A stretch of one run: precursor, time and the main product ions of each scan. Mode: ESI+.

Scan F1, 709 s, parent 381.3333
#,Peak m/z,Relative
1,109.102,53
2,248.250,55
3,327.683,67
4,381.333,999

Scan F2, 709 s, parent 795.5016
#,Peak m/z,Relative
1,133.101,30
2,302.209,30
3,362.266,37
4,441.294,39
5,491.260,118
6,492.263,80
7,493.275,217
8,494.276,46
9,543.294,99
10,544.293,77
11,545.308,64
12,546.302,47
13,635.460,29
14,791.544,33
15,792.529,47
16,792.571,97
17,793.525,57
18,795.503,999

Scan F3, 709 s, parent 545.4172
#,Peak m/z,Relative
1,109.119,35
2,121.101,28
3,124.089,35
4,131.083,52
5,151.152,35
6,173.139,32
7,282.281,26
8,293.127,27
9,322.266,45
10,333.165,24
11,361.188,33
12,418.263,25
13,419.276,55
14,542.424,30
15,543.285,22
16,543.386,57
17,545.417,999

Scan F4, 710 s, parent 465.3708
#,Peak m/z,Relative
1,149.043,203
2,207.032,117
3,223.065,308
4,224.066,104
5,225.043,581
6,227.040,107
7,265.018,85
8,267.000,158
9,268.978,85
10,281.055,219
11,285.011,103
12,297.080,166
13,298.080,98
14,299.062,318
15,300.061,125
16,301.054,81
17,373.104,94
18,465.370,999

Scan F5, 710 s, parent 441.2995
#,Peak m/z,Relative
1,109.101,50
2,149.044,180
3,167.059,42
4,207.034,46
5,225.044,111
6,260.145,62
7,281.055,46
8,315.163,38
9,324.983,99
10,341.016,184
11,343.006,54
12,355.071,40
13,359.028,273
14,403.304,48
15,425.371,53
16,429.088,194
17,439.327,88
18,441.298,999

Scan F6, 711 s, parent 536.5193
#,Peak m/z,Relative
1,109.101,37
2,116.071,70
3,133.103,41
4,145.104,39
5,174.129,42
6,247.202,32
7,271.158,31
8,282.278,53
9,378.335,41
10,441.302,83
11,505.379,46
12,519.438,51
13,520.450,55
14,521.457,41
15,534.396,33
16,534.448,96
17,534.506,161
18,536.516,999

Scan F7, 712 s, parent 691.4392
#,Peak m/z,Relative
1,105.069,74
2,141.064,56
3,205.086,290
4,223.099,126
5,233.081,72
6,251.091,429
7,252.095,167
8,269.101,68
9,277.096,63
10,325.164,125
11,519.292,224
12,579.308,91
13,610.455,64
14,631.416,173
15,632.412,58
16,688.476,125
17,689.491,234
18,691.439,999

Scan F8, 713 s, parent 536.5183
#,Peak m/z,Relative
1,128.109,41
2,226.182,42
3,255.153,30
4,270.241,37
5,276.201,32
6,281.130,56
7,283.150,29
8,349.197,39
9,354.328,30
10,429.328,31
11,441.294,102
12,510.425,29
13,519.432,25
14,533.886,41
15,534.503,174
16,536.518,999

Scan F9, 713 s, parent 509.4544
#,Peak m/z,Relative
1,136.110,77
2,179.146,85
3,202.138,82
4,233.141,78
5,283.265,85
6,322.219,102
7,354.316,58
8,355.341,77
9,365.342,89
10,408.332,64
11,465.386,70
12,487.274,118
13,492.442,103
14,494.489,127
15,507.296,90
16,507.350,65
17,507.476,91
18,509.455,999

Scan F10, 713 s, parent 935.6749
#,Peak m/z,Relative
1,319.219,205
2,415.177,544
3,416.180,174
4,471.238,568
5,523.360,320
6,527.302,413
7,528.297,457
8,583.366,289
9,584.355,195
10,675.349,247
11,731.552,261
12,732.527,172
13,749.437,188
14,750.417,179
15,931.589,181
16,933.171,181
17,933.666,407
18,935.669,999

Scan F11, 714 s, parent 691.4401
#,Peak m/z,Relative
1,205.085,188
2,207.099,45
3,223.098,83
4,233.081,111
5,251.092,345
6,252.097,117
7,269.098,42
8,325.164,42
9,407.174,46
10,459.269,54
11,467.193,46
12,519.295,55
13,579.320,42
14,631.419,102
15,632.427,59
16,688.477,125
17,689.484,117
18,691.437,999

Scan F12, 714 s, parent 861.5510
#,Peak m/z,Relative
1,163.113,197
2,415.174,713
3,416.176,214
4,441.296,802
5,442.301,248
6,471.238,905
7,472.240,250
8,527.300,932
9,528.306,465
10,563.227,189
11,619.287,225
12,637.301,469
13,693.364,558
14,694.364,394
15,731.410,220
16,732.419,220
17,749.423,999
18,750.427,284

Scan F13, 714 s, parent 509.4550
#,Peak m/z,Relative
1,259.252,44
2,260.961,53
3,269.182,50
4,277.235,55
5,282.286,47
6,354.140,44
7,354.311,67
8,474.436,34
9,488.268,43
10,491.446,40
11,506.385,40
12,506.469,105
13,507.188,57
14,507.251,65
15,507.345,73
16,507.375,92
17,507.439,113
18,509.454,999

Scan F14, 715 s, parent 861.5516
#,Peak m/z,Relative
1,149.059,181
2,163.112,314
3,219.173,203
4,267.123,163
5,415.175,999
6,416.176,195
7,441.297,565
8,471.238,815
9,472.241,415
10,527.299,962
11,528.303,189
12,563.225,167
13,619.289,170
14,675.355,176
15,693.363,427
16,731.421,198
17,749.422,346
18,750.432,190

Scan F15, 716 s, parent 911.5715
#,Peak m/z,Relative
1,133.085,50
2,259.168,69
3,267.127,71
4,415.175,276
5,471.237,304
6,527.296,251
7,583.363,67
8,619.298,58
9,657.345,208
10,658.360,78
11,659.348,50
12,693.357,99
13,731.421,100
14,749.428,264
15,749.523,63
16,805.490,132
17,909.604,59
18,911.569,999

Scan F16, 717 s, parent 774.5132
#,Peak m/z,Relative
1,259.097,84
2,278.109,67
3,288.160,85
4,295.117,109
5,309.284,68
6,316.150,85
7,316.193,82
8,332.158,67
9,334.163,138
10,335.166,85
11,353.180,74
12,475.297,66
13,603.363,145
14,654.464,80
15,714.490,202
16,715.488,84
17,772.498,121
18,774.515,999

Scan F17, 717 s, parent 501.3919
#,Peak m/z,Relative
1,107.096,61
2,136.115,65
3,159.118,45
4,224.093,62
5,249.115,65
6,271.205,64
7,302.133,64
8,375.259,102
9,441.293,67
10,463.355,47
11,474.365,81
12,499.370,97
13,499.489,62
14,501.391,999

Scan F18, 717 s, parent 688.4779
#,Peak m/z,Relative
1,187.076,296
2,205.087,312
3,223.097,163
4,233.084,337
5,234.081,101
6,251.092,999
7,252.095,126
8,269.102,813
9,325.165,100
10,459.273,110
11,516.326,170
12,519.296,291
13,579.318,138
14,628.453,113
15,631.418,261
16,685.435,143
17,686.461,180
18,688.476,550

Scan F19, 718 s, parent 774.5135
#,Peak m/z,Relative
1,249.113,59
2,270.147,126
3,288.160,102
4,298.146,58
5,317.159,47
6,334.164,123
7,369.233,51
8,602.363,61
9,605.326,47
10,659.440,50
11,662.400,52
12,714.494,102
13,715.497,50
14,770.597,55
15,771.498,121
16,771.564,78
17,772.503,139
18,774.516,999

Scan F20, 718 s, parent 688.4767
#,Peak m/z,Relative
1,187.075,359
2,205.085,469
3,223.097,168
4,233.081,707
5,251.092,799
6,252.098,229
7,269.103,999
8,308.150,171
9,325.167,165
10,407.171,163
11,459.272,248
12,516.333,138
13,519.290,239
14,628.456,162
15,631.417,238
16,632.417,157
17,686.454,308
18,688.476,949

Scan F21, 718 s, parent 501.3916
#,Peak m/z,Relative
1,100.075,72
2,153.087,72
3,169.055,45
4,266.299,52
5,341.153,74
6,370.358,77
7,482.453,88
8,483.334,51
9,498.474,97
10,498.500,57
11,499.367,130
12,501.392,999

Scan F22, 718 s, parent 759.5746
#,Peak m/z,Relative
1,201.128,101
2,236.152,65
3,261.112,67
4,263.218,79
5,292.262,67
6,355.065,91
7,371.108,116
8,417.393,67
9,482.390,80
10,500.389,212
11,535.334,114
12,536.326,78
13,647.449,241
14,648.456,162
15,675.512,67
16,756.530,105
17,756.632,94
18,759.572,999

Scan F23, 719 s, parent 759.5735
#,Peak m/z,Relative
1,184.072,80
2,223.065,75
3,224.072,56
4,236.149,72
5,266.993,75
6,297.081,56
7,371.094,130
8,373.100,67
9,482.383,119
10,500.397,351
11,535.339,83
12,536.316,61
13,598.510,55
14,606.466,88
15,647.447,147
16,648.455,178
17,755.590,58
18,759.572,999

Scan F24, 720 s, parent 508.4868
#,Peak m/z,Relative
1,156.139,48
2,165.094,37
3,183.110,34
4,237.217,33
5,354.315,81
6,441.284,43
7,449.416,46
8,463.250,49
9,465.319,35
10,479.237,43
11,489.809,30
12,505.353,46
13,505.444,38
14,506.351,90
15,506.479,49
16,508.488,999

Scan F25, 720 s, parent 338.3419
#,Peak m/z,Relative
1,110.099,100
2,137.056,83
3,153.134,70
4,217.198,81
5,240.155,53
6,257.262,71
7,284.293,59
8,321.311,52
9,324.085,75
10,336.223,83
11,336.256,63
12,338.341,999

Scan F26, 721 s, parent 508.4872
#,Peak m/z,Relative
1,201.140,47
2,236.241,33
3,342.359,54
4,395.234,49
5,491.439,48
6,505.345,78
7,505.424,36
8,506.353,40
9,506.460,39
10,508.489,999

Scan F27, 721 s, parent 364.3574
#,Peak m/z,Relative
1,98.059,66
2,130.154,50
3,168.139,46
4,237.188,70
5,252.241,46
6,280.240,65
7,284.293,292
8,285.303,100
9,345.358,74
10,347.145,52
11,362.242,78
12,362.340,119
13,364.358,999

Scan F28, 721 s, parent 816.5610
#,Peak m/z,Relative
1,136.064,351
2,145.102,333
3,146.117,413
4,146.135,426
5,157.122,413
6,179.130,407
7,203.113,432
8,243.085,413
9,295.224,426
10,308.241,524
11,333.244,721
12,335.259,487
13,375.215,382
14,516.395,487
15,519.295,999
16,545.305,358
17,650.306,419
18,759.515,721

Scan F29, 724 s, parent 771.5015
#,Peak m/z,Relative
1,316.147,71
2,430.291,70
3,478.306,64
4,490.329,67
5,493.282,102
6,495.291,94
7,517.282,140
8,519.278,108
9,533.257,84
10,542.351,65
11,593.285,103
12,605.402,126
13,607.410,64
14,753.618,85
15,769.466,72
16,769.534,234
17,769.582,217
18,771.499,999

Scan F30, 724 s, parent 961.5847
#,Peak m/z,Relative
1,216.144,51
2,257.238,51
3,268.215,42
4,313.277,65
5,370.202,47
6,373.088,51
7,434.327,46
8,503.131,39
9,543.367,39
10,545.418,96
11,659.359,129
12,660.368,92
13,661.360,43
14,705.344,74
15,706.340,48
16,958.584,132
17,959.596,86
18,961.587,999

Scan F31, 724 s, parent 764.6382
#,Peak m/z,Relative
1,171.110,81
2,236.146,182
3,311.257,87
4,336.214,77
5,391.259,69
6,421.255,108
7,435.297,74
8,482.390,72
9,483.388,82
10,500.392,519
11,501.399,191
12,502.397,101
13,648.451,67
14,745.668,63
15,760.568,183
16,761.477,82
17,762.588,108
18,764.639,999

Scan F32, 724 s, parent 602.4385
#,Peak m/z,Relative
1,133.066,146
2,161.060,294
3,179.069,286
4,189.055,175
5,207.065,467
6,225.078,999
7,281.139,112
8,321.130,170
9,411.275,224
10,433.257,354
11,434.258,83
12,488.306,98
13,490.312,117
14,493.275,224
15,545.382,268
16,546.381,118
17,600.422,204
18,602.438,601

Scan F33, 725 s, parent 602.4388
#,Peak m/z,Relative
1,133.066,96
2,161.059,220
3,179.070,310
4,180.073,64
5,189.055,162
6,197.081,130
7,207.066,558
8,225.076,999
9,321.128,129
10,433.256,385
11,434.259,104
12,488.298,72
13,490.311,195
14,493.276,152
15,545.382,395
16,546.380,113
17,600.424,157
18,602.440,653

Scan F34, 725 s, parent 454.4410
#,Peak m/z,Relative
1,285.942,108
2,413.262,182
3,415.321,158
4,439.356,103
5,451.302,118
6,451.379,77
7,452.298,76
8,452.404,192
9,454.439,999

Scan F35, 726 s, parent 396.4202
#,Peak m/z,Relative
1,123.118,38
2,141.181,38
3,149.128,40
4,182.135,52
5,233.044,54
6,257.206,55
7,351.347,46
8,380.391,39
9,394.213,69
10,394.324,71
11,396.420,999

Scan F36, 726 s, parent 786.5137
#,Peak m/z,Relative
1,272.159,79
2,273.150,70
3,300.159,138
4,309.132,61
5,310.147,75
6,318.175,262
7,346.163,146
8,347.165,95
9,364.175,77
10,554.349,74
11,614.369,199
12,615.375,89
13,706.549,89
14,726.487,157
15,727.503,110
16,783.182,65
17,783.411,99
18,786.512,999

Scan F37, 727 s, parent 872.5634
#,Peak m/z,Relative
1,326.177,121
2,344.182,111
3,372.177,129
4,441.301,235
5,455.311,251
6,456.310,103
7,533.255,291
8,534.269,150
9,535.270,114
10,592.266,421
11,593.277,851
12,594.280,570
13,595.279,103
14,813.541,134
15,815.577,85
16,869.578,159
17,869.659,96
18,872.560,999

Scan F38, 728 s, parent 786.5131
#,Peak m/z,Relative
1,254.153,41
2,255.139,37
3,282.147,44
4,300.159,122
5,318.168,89
6,328.150,59
7,329.157,83
8,346.163,233
9,347.168,61
10,364.169,79
11,481.303,35
12,531.289,39
13,554.348,70
14,614.362,61
15,674.383,56
16,726.488,127
17,727.486,65
18,786.513,999

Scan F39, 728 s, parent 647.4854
#,Peak m/z,Relative
1,150.034,55
2,170.114,55
3,209.138,53
4,235.098,58
5,237.157,53
6,281.150,56
7,287.020,47
8,302.064,83
9,334.239,54
10,371.107,43
11,372.094,57
12,589.318,52
13,613.441,43
14,627.548,68
15,643.544,44
16,644.482,73
17,645.459,155
18,647.485,999

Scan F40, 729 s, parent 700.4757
#,Peak m/z,Relative
1,256.133,166
2,257.139,68
3,274.143,130
4,320.149,381
5,321.150,69
6,355.068,70
7,416.198,108
8,474.381,67
9,528.328,104
10,529.325,105
11,588.349,84
12,589.344,90
13,640.452,177
14,642.455,67
15,697.485,76
16,697.524,75
17,698.598,95
18,700.475,999

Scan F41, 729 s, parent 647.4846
#,Peak m/z,Relative
1,153.122,57
2,176.067,57
3,203.142,74
4,227.122,58
5,239.082,61
6,247.160,62
7,273.167,61
8,277.931,63
9,284.294,55
10,365.177,56
11,372.096,53
12,532.507,63
13,644.418,73
14,644.471,60
15,645.208,57
16,645.437,54
17,645.487,91
18,647.484,999

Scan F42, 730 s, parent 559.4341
#,Peak m/z,Relative
1,146.121,54
2,177.058,84
3,433.289,104
4,457.456,75
5,540.513,69
6,556.516,53
7,557.371,53
8,557.434,245
9,557.487,112
10,559.432,999

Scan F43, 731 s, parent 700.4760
#,Peak m/z,Relative
1,228.138,44
2,229.119,44
3,246.152,50
4,256.134,85
5,274.141,144
6,292.155,52
7,303.149,53
8,320.150,237
9,416.203,69
10,528.325,115
11,529.337,67
12,588.345,74
13,589.352,46
14,640.453,180
15,641.462,81
16,642.459,59
17,698.592,79
18,700.475,999

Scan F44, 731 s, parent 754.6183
#,Peak m/z,Relative
1,181.052,139
2,193.162,109
3,252.143,149
4,383.201,165
5,401.964,118
6,490.373,218
7,495.332,308
8,498.382,178
9,500.405,101
10,514.381,152
11,516.391,271
12,517.390,97
13,535.325,161
14,647.452,221
15,750.518,169
16,752.513,115
17,752.615,208
18,754.618,999

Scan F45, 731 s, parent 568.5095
#,Peak m/z,Relative
1,133.065,384
2,134.064,186
3,137.095,181
4,141.071,145
5,143.085,132
6,145.098,208
7,191.141,151
8,195.115,189
9,203.145,478
10,204.144,204
11,208.132,152
12,215.145,138
13,363.270,148
14,473.343,137
15,565.400,232
16,566.403,306
17,566.493,433
18,568.505,999

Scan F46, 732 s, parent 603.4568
#,Peak m/z,Relative
1,149.105,84
2,163.060,84
3,225.074,93
4,264.121,72
5,311.094,97
6,321.135,85
7,385.118,72
8,433.251,124
9,463.301,85
10,489.297,78
11,527.456,72
12,557.338,85
13,600.428,254
14,600.471,129
15,600.551,170
16,601.469,270
17,601.551,194
18,603.457,999

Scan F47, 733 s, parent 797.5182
#,Peak m/z,Relative
1,187.107,37
2,252.155,31
3,311.260,89
4,312.260,40
5,493.275,29
6,495.296,242
7,496.293,65
8,514.373,38
9,521.310,28
10,543.294,68
11,544.296,41
12,587.384,31
13,793.535,28
14,794.582,37
15,795.499,59
16,795.586,34
17,795.659,31
18,797.515,999

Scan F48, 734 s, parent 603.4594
#,Peak m/z,Relative
1,133.059,56
2,133.099,129
3,142.073,65
4,225.075,72
5,232.127,59
6,257.138,88
7,307.155,74
8,321.134,61
9,378.166,74
10,433.259,56
11,503.347,64
12,585.502,61
13,600.422,195
14,600.476,180
15,600.550,160
16,601.450,124
17,601.555,169
18,603.457,999

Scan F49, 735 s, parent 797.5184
#,Peak m/z,Relative
1,122.097,27
2,146.118,27
3,219.212,23
4,237.220,32
5,311.259,68
6,323.110,31
7,493.277,29
8,495.294,339
9,496.298,114
10,497.293,23
11,543.291,160
12,544.297,73
13,545.292,31
14,635.461,26
15,793.526,24
16,794.601,33
17,795.548,25
18,797.518,999

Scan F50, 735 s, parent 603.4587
#,Peak m/z,Relative
1,109.105,50
2,133.067,58
3,145.094,68
4,145.111,57
5,149.097,49
6,187.142,62
7,209.080,59
8,225.080,97
9,318.215,61
10,360.285,60
11,378.180,61
12,463.291,47
13,600.435,123
14,600.473,211
15,600.560,153
16,601.443,114
17,601.549,196
18,603.463,999

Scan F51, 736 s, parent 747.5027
#,Peak m/z,Relative
1,133.122,80
2,137.061,89
3,244.177,87
4,283.051,81
5,300.069,111
6,375.273,84
7,493.285,257
8,495.290,150
9,496.282,116
10,598.513,84
11,629.555,103
12,709.385,87
13,743.519,138
14,744.510,111
15,744.581,81
16,745.495,108
17,745.577,99
18,747.500,999

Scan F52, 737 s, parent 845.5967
#,Peak m/z,Relative
1,167.131,46
2,198.155,52
3,227.196,66
4,297.095,38
5,402.272,48
6,433.354,37
7,470.362,51
8,586.507,39
9,661.158,57
10,679.455,36
11,788.517,35
12,841.682,35
13,842.578,39
14,842.632,63
15,843.141,67
16,843.580,43
17,843.649,46
18,845.598,999

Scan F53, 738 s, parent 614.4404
#,Peak m/z,Relative
1,119.084,20
2,122.094,20
3,145.104,20
4,171.120,20
5,185.137,24
6,203.179,23
7,267.207,27
8,309.245,23
9,316.123,20
10,372.179,22
11,390.189,110
12,391.196,44
13,428.240,33
14,446.244,23
15,502.317,277
16,503.321,130
17,558.371,31
18,614.441,999

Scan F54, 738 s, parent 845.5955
#,Peak m/z,Relative
1,179.113,67
2,227.203,106
3,228.206,68
4,236.160,76
5,244.167,75
6,309.244,65
7,373.911,66
8,418.309,65
9,498.393,67
10,647.448,67
11,665.455,85
12,781.209,66
13,842.148,123
14,842.548,60
15,843.154,72
16,843.509,59
17,843.615,76
18,845.599,999

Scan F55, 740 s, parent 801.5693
#,Peak m/z,Relative
1,121.098,37
2,142.165,33
3,179.103,32
4,227.197,37
5,249.210,38
6,267.114,32
7,281.107,38
8,337.272,37
9,373.244,31
10,419.017,31
11,456.143,30
12,549.377,41
13,710.484,32
14,797.525,52
15,797.633,36
16,798.521,58
17,799.540,65
18,801.569,999

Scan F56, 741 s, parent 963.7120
#,Peak m/z,Relative
1,123.117,62
2,319.227,138
3,320.229,43
4,390.261,50
5,435.306,232
6,436.312,52
7,551.393,214
8,552.397,88
9,731.539,153
10,732.545,81
11,847.626,241
12,848.630,108
13,849.634,49
14,959.675,97
15,960.668,55
16,961.571,45
17,961.690,90
18,963.713,999

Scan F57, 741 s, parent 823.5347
#,Peak m/z,Relative
1,95.092,62
2,146.118,55
3,243.089,110
4,273.182,92
5,283.285,57
6,288.204,75
7,519.302,56
8,521.315,199
9,543.295,83
10,545.283,69
11,819.589,119
12,820.545,111
13,820.606,143
14,820.684,78
15,821.562,148
16,821.597,217
17,821.677,80
18,823.534,999

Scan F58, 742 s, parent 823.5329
#,Peak m/z,Relative
1,177.084,71
2,189.958,70
3,215.149,71
4,257.152,71
5,379.911,71
6,521.310,207
7,522.307,84
8,543.292,128
9,544.293,122
10,577.310,79
11,647.379,93
12,666.456,79
13,819.650,132
14,820.541,108
15,820.581,124
16,821.594,136
17,821.680,71
18,823.533,999

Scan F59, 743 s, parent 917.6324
#,Peak m/z,Relative
1,189.087,96
2,299.260,79
3,333.098,128
4,351.107,189
5,432.340,82
6,504.256,89
7,591.253,94
8,607.244,76
9,624.255,89
10,639.281,72
11,640.282,117
12,857.615,122
13,858.625,123
14,891.546,76
15,914.600,270
16,914.662,177
17,915.600,170
18,917.631,999

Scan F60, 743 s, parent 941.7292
#,Peak m/z,Relative
1,109.100,99
2,123.114,101
3,223.167,89
4,261.219,73
5,279.233,491
6,280.237,103
7,395.316,172
8,411.312,67
9,413.326,999
10,414.328,244
11,593.487,69
12,807.632,109
13,808.640,79
14,823.624,200
15,825.640,644
16,826.648,449
17,827.654,108
18,941.730,111

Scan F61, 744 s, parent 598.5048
#,Peak m/z,Relative
1,177.089,999
2,193.119,705
3,252.232,135
4,254.250,135
5,288.250,132
6,295.187,247
7,298.236,247
8,316.247,370
9,337.234,348
10,354.310,127
11,367.243,162
12,382.294,145
13,409.290,164
14,455.331,767
15,527.389,142
16,580.492,130
17,581.499,131
18,598.505,579

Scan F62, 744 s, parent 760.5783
#,Peak m/z,Relative
1,223.062,104
2,236.151,198
3,281.053,90
4,299.060,85
5,300.072,81
6,359.044,87
7,400.982,78
8,415.038,98
9,500.395,258
10,535.315,86
11,536.337,88
12,647.451,184
13,648.453,108
14,727.142,99
15,756.633,91
16,757.542,999
17,758.545,876
18,760.576,473

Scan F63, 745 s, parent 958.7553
#,Peak m/z,Relative
1,279.231,278
2,317.207,639
3,318.213,316
4,319.224,435
5,411.313,210
6,413.327,561
7,433.292,576
8,435.309,516
9,549.375,567
10,550.381,300
11,551.391,999
12,552.395,213
13,727.512,200
14,729.525,352
15,731.540,315
16,845.615,481
17,846.609,421
18,847.627,539

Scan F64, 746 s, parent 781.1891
#,Peak m/z,Relative
1,223.064,40
2,266.998,46
3,268.000,36
4,281.051,45
5,282.052,37
6,285.008,64
7,299.063,70
8,300.062,51
9,301.061,38
10,343.016,38
11,355.071,71
12,356.071,76
13,357.067,84
14,371.102,71
15,372.102,71
16,373.098,85
17,516.391,105
18,781.187,999

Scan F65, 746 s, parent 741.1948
#,Peak m/z,Relative
1,149.045,239
2,225.043,196
3,239.095,282
4,281.052,615
5,282.051,188
6,299.062,999
7,300.062,286
8,341.018,235
9,355.069,278
10,359.028,333
11,415.038,185
12,429.089,433
13,430.090,188
14,431.087,185
15,503.107,707
16,504.107,392
17,505.106,288
18,738.624,256

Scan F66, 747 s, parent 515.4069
#,Peak m/z,Relative
1,153.058,59
2,193.120,577
3,194.125,82
4,195.844,53
5,221.088,44
6,237.110,497
7,238.115,89
8,239.112,45
9,281.046,47
10,299.061,70
11,358.358,62
12,473.414,41
13,475.300,52
14,499.462,43
15,512.501,89
16,513.372,106
17,513.414,117
18,515.408,999

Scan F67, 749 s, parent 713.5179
#,Peak m/z,Relative
1,55.046,23
2,159.125,23
3,236.150,180
4,237.152,64
5,273.871,24
6,341.282,22
7,454.355,26
8,456.367,58
9,457.382,23
10,460.366,32
11,472.363,103
12,473.362,46
13,474.379,117
14,475.381,56
15,710.508,34
16,710.592,256
17,711.599,242
18,713.517,999

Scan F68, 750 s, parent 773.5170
#,Peak m/z,Relative
1,223.063,332
2,225.043,151
3,267.000,144
4,281.052,206
5,285.010,258
6,297.082,122
7,299.062,353
8,341.017,160
9,355.071,603
10,356.070,143
11,359.029,219
12,371.102,999
13,372.102,227
14,429.089,141
15,445.121,350
16,446.120,129
17,503.108,172
18,773.520,170

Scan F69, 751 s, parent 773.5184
#,Peak m/z,Relative
1,223.064,414
2,267.000,190
3,281.051,340
4,285.012,398
5,299.062,359
6,300.062,165
7,341.016,206
8,355.071,999
9,356.071,229
10,359.029,541
11,371.102,958
12,372.104,278
13,429.089,178
14,445.121,567
15,446.121,182
16,503.107,253
17,504.108,212
18,773.519,654

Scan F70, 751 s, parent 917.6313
#,Peak m/z,Relative
1,351.107,102
2,413.280,80
3,469.324,112
4,480.261,88
5,575.250,79
6,579.252,79
7,607.256,80
8,633.359,102
9,639.291,115
10,639.395,83
11,745.492,84
12,857.616,114
13,858.626,80
14,913.577,124
15,914.669,89
16,914.754,83
17,915.618,112
18,917.634,999

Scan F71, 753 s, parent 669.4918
#,Peak m/z,Relative
1,165.134,36
2,278.286,33
3,299.081,41
4,310.317,21
5,311.295,29
6,359.026,23
7,406.386,30
8,437.268,24
9,561.334,25
10,636.551,22
11,665.472,21
12,666.543,20
13,667.468,31
14,667.632,28
15,669.490,999

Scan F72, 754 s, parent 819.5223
#,Peak m/z,Relative
1,259.093,100
2,277.109,130
3,283.121,117
4,287.089,135
5,295.125,78
6,299.064,83
7,305.100,205
8,307.115,84
9,323.114,278
10,379.179,82
11,647.360,150
12,756.533,130
13,757.537,99
14,759.498,192
15,760.499,114
16,816.560,343
17,817.564,257
18,819.523,999

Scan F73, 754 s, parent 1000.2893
#,Peak m/z,Relative
1,149.042,175
2,223.065,177
3,285.009,205
4,299.064,359
5,341.021,147
6,355.070,999
7,356.070,377
8,357.066,184
9,359.028,460
10,371.102,650
11,372.100,235
12,373.092,242
13,429.090,441
14,445.124,628
15,446.121,169
16,966.248,161
17,998.286,310
18,1000.285,363

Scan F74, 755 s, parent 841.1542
#,Peak m/z,Relative
1,225.060,102
2,338.978,80
3,356.064,95
4,357.074,71
5,401.002,76
6,416.026,74
7,478.009,82
8,551.321,74
9,563.221,72
10,565.059,152
11,580.106,179
12,581.108,143
13,582.109,70
14,595.324,76
15,838.558,103
16,839.544,80
17,839.617,148
18,841.156,999

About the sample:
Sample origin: Cyanobacteria
MS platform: maXis
Preparation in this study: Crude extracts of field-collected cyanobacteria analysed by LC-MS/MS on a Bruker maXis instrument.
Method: maXis LC-MS/MS
Material: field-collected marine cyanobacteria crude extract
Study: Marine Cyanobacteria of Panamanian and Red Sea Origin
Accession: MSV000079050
